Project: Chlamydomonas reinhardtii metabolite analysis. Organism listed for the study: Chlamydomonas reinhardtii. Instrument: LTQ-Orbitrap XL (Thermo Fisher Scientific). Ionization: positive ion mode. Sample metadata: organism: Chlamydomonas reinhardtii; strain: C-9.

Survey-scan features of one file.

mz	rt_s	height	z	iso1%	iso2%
1620.156	12	4.3e4	-	-	-
811.952	14	3.2e4	-	-	-
810.874	16	1.2e5	-	-	-
810.993	20	4.1e4	-	-	-
810.374	32	1.6e5	1	36	-
609.254	32	7.7e4	-	-	-
310.006	32	7.7e4	-	-	-
810.506	32	4.1e4	2	54	-
563.842	32	4.0e4	-	-	-
352.124	32	3.8e4	-	-	-
811.453	36	6.6e4	-	-	-
810.331	40	3.5e4	-	-	-
549.277	43	3.0e4	-	-	-
920.826	49	6.7e4	-	-	-
560.587	49	3.2e4	-	-	-
810.867	51	7.7e4	-	-	-
810.964	56	5.1e4	2	51	-
406.946	56	5.0e4	-	-	-
801.902	56	4.1e4	-	-	-
847.437	56	3.9e4	-	-	-
609.238	56	3.8e4	-	-	-
1621.492	56	3.5e4	-	-	-
308.015	56	3.4e4	-	-	-
878.875	56	3.3e4	-	-	-
811.485	56	3.2e4	-	-	-
1123.722	60	5.8e4	-	-	-
608.267	60	3.5e4	-	-	-
1283.644	60	3.2e4	-	-	-
1196.922	60	3.1e4	-	-	-
810.387	62	1.6e5	-	-	-
1124.631	62	4.2e4	-	-	-
610.267	62	3.2e4	-	-	-
310.004	65	9.4e4	-	-	-
610.305	65	4.1e4	-	-	-
811.943	65	4.0e4	-	-	-
811.880	65	3.9e4	-	-	-
310.995	65	3.2e4	-	-	-
810.365	69	9.0e4	-	-	-
816.157	69	3.7e4	-	-	-
504.574	69	3.0e4	-	-	-
609.244	71	4.3e4	-	-	-
416.197	78	3.4e4	-	-	-
811.022	78	3.2e4	-	-	-
410.941	80	7.7e4	-	-	-
811.456	80	7.3e4	-	-	-
810.352	80	5.1e4	1	65	-
554.598	80	5.0e4	-	-	-
864.865	80	4.6e4	-	-	-
1291.305	80	4.2e4	-	-	-
1121.172	80	4.2e4	-	-	-
1082.221	80	4.2e4	-	-	-
1238.563	80	3.7e4	-	-	-
1665.396	80	3.6e4	-	-	-
885.435	80	3.4e4	-	-	-
1197.591	80	3.3e4	-	-	-
307.984	80	3.2e4	-	-	-
411.192	82	8.5e4	-	-	-
810.465	82	7.2e4	1	60	-
811.374	82	6.2e4	-	-	-
312.004	82	5.3e4	-	-	-
609.317	82	5.3e4	-	-	-
498.248	82	4.6e4	1	28	-
867.938	82	3.4e4	-	-	-
810.806	82	3.0e4	-	-	-
863.865	82	3.0e4	-	-	-
1430.182	82	3.0e4	-	-	-
555.935	87	3.7e4	-	-	-
820.152	96	7.6e4	-	-	-
558.593	98	4.1e4	-	-	-
1815.013	98	3.2e4	-	-	-
1204.916	98	3.0e4	-	-	-
1447.114	103	7.2e4	-	-	-
1290.637	103	4.1e4	-	-	-
456.879	103	4.0e4	-	-	-
863.864	103	3.2e4	-	-	-
939.373	103	3.1e4	2	94	-
308.007	105	9.5e4	-	-	-
310.005	105	9.1e4	-	-	-
609.255	105	8.1e4	-	-	-
1912.608	105	5.8e4	-	-	-
810.983	105	5.8e4	-	-	-
810.856	105	5.2e4	-	-	-
312.004	105	4.8e4	-	-	-
1620.156	105	4.6e4	-	-	-
554.926	105	4.1e4	-	-	-
1024.433	105	3.7e4	-	-	-
1621.493	105	3.5e4	-	-	-
235.176	105	3.2e4	-	-	-
609.230	105	3.1e4	-	-	-
610.308	105	3.0e4	-	-	-
811.949	105	2.9e4	-	-	-
1124.636	107	3.4e4	-	-	-
1283.645	107	3.2e4	-	-	-
811.892	107	2.9e4	-	-	-
810.331	112	3.3e4	2	144	-
549.270	114	6.2e4	-	-	-
810.343	114	5.4e4	-	-	-
781.904	114	4.3e4	-	-	-
810.531	114	3.1e4	-	-	-
609.298	116	8.6e4	-	-	-
307.993	116	7.1e4	-	-	-
1121.173	116	4.8e4	-	-	-
1911.605	116	4.5e4	2	165	-
820.902	116	3.5e4	-	-	-
810.990	118	4.5e4	-	-	-
555.267	120	6.4e4	-	-	-
608.272	123	4.2e4	-	-	-
451.553	123	3.0e4	3	69	-
609.304	134	1.2e5	-	-	-
609.256	134	1.1e5	1	37	-
609.310	134	9.7e4	-	-	-
811.444	134	8.8e4	-	-	-
820.402	134	8.4e4	-	-	-
563.339	134	8.2e4	-	-	-
1123.722	134	7.5e4	1	66	-
1123.627	134	7.0e4	-	-	-
810.493	134	6.8e4	-	-	-
1912.607	134	5.5e4	-	-	-
235.185	134	4.5e4	-	-	-
235.175	134	4.5e4	-	-	-
610.268	134	3.8e4	-	-	-
810.974	134	3.6e4	-	-	-
699.227	134	3.5e4	-	-	-
782.405	134	3.4e4	-	-	-
1120.535	134	3.4e4	-	-	-
811.880	134	3.4e4	-	-	-
1136.534	134	3.1e4	-	-	-
547.586	134	3.1e4	-	-	-
1665.397	134	3.0e4	-	-	-
307.994	136	7.9e4	-	-	-
1196.921	139	3.3e4	-	-	-
810.378	143	1.4e5	2	99	-
743.033	143	7.0e4	-	-	-
309.989	143	5.7e4	-	-	-
864.364	143	4.6e4	-	-	-
308.998	143	4.4e4	-	-	-
679.816	143	3.8e4	-	-	-
425.186	143	3.8e4	-	-	-
851.887	143	3.2e4	-	-	-
781.876	143	3.1e4	2	77	-
810.370	145	1.2e5	1	67	-
810.984	145	5.7e4	2	54	-
420.690	145	5.2e4	-	-	-
554.591	145	3.2e4	-	-	-
810.558	145	3.0e4	2	70	-
870.888	145	3.0e4	-	-	-
377.041	148	1.4e5	-	-	-
1081.888	148	1.2e5	-	-	-
587.304	148	1.1e5	-	-	-
555.267	148	1.0e5	3	90	-
810.467	148	8.6e4	1	48	-
174.055	148	7.5e4	-	-	-
613.320	148	5.8e4	-	-	-
466.879	148	5.7e4	-	-	-
308.009	148	5.1e4	-	-	-
1088.881	148	5.0e4	-	-	-
878.875	148	5.0e4	-	-	-
839.928	148	5.0e4	-	-	-
1237.559	148	4.9e4	-	-	-
1290.971	148	4.7e4	-	-	-
867.436	148	4.3e4	-	-	-
1204.250	148	4.3e4	-	-	-
541.949	148	4.1e4	-	-	-
609.327	148	4.1e4	-	-	-
1024.431	148	4.1e4	-	-	-
810.306	148	3.8e4	-	-	-
560.922	148	3.7e4	-	-	-
575.752	148	3.7e4	-	-	-
416.198	148	3.6e4	-	-	-
567.255	148	3.4e4	-	-	-
549.279	148	3.2e4	-	-	-
1288.055	148	3.1e4	-	-	-
608.274	150	4.9e4	-	-	-
1911.605	150	4.5e4	-	-	-
810.997	150	4.4e4	-	-	-
609.239	150	3.5e4	-	-	-
412.204	153	3.7e4	-	-	-
555.936	155	3.4e4	-	-	-
235.176	157	3.3e4	-	-	-
811.371	159	5.9e4	-	-	-
848.377	167	3.2e4	-	-	-
535.606	170	8.3e4	-	-	-
460.885	170	7.6e4	-	-	-
310.006	170	7.4e4	-	-	-
1007.955	170	4.4e4	-	-	-
892.371	170	3.2e4	-	-	-
810.842	172	6.1e4	2	59	-
498.579	172	5.3e4	-	-	-
810.519	172	4.2e4	2	93	-
504.574	172	3.7e4	-	-	-
609.229	172	3.6e4	-	-	-
810.804	172	3.5e4	-	-	-
810.296	172	3.5e4	2	94	-
679.817	172	3.2e4	-	-	-
810.441	181	1.9e5	-	-	-
743.033	181	7.9e4	-	-	-
461.219	181	7.3e4	-	-	-
810.998	181	5.1e4	2	57	-
307.993	181	4.8e4	-	-	-
406.947	181	4.7e4	-	-	-
